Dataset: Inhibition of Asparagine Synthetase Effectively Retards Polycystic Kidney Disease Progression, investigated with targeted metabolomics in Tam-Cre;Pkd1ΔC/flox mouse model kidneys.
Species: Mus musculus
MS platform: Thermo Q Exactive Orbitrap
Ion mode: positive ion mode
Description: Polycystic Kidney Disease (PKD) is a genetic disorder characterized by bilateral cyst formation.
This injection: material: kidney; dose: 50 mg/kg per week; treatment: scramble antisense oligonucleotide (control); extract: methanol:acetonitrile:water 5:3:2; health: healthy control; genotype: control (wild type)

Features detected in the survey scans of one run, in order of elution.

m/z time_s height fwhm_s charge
219.026 40 1.4e6 1 -
523.048 40 1.4e6 1 -
399.129 40 1.3e6 1 -
220.968 40 1.3e6 2 -
655.136 40 1.2e6 1 -
156.518 40 1.2e6 1 -
106.050 40 1.1e6 1 -
367.139 40 1.0e6 1 -
437.044 40 9.0e5 1 -
131.501 40 8.7e5 1 -
215.070 40 8.6e5 1 -
562.059 40 7.9e5 1 -
165.524 40 7.3e5 1 -
140.506 40 6.9e5 1 -
176.103 40 6.7e5 1 -
765.243 40 6.6e5 1 -
267.041 40 6.6e5 1 -
414.007 40 6.6e5 1 -
489.115 40 6.1e5 2 -
546.096 40 6.1e5 1 -
517.071 40 6.0e5 1 -
88.039 40 6.0e5 1 -
246.550 40 5.7e5 1 -
473.166 40 5.5e5 1 -
273.018 40 5.4e5 1 -
421.081 40 5.3e5 1 -
456.085 40 5.3e5 1 -
201.054 40 5.0e5 1 -
304.956 40 4.7e5 1 -
360.005 40 4.3e5 1 -
309.088 40 4.1e5 1 -
133.061 40 4.1e5 1 -
509.089 40 3.6e5 1 -
649.159 40 3.5e5 1 -
165.976 40 3.3e5 1 -
103.039 40 3.1e5 1 -
345.982 40 2.9e5 1 -
159.076 40 2.8e5 1 -
447.068 40 2.7e5 3 -
425.044 40 2.6e5 1 -
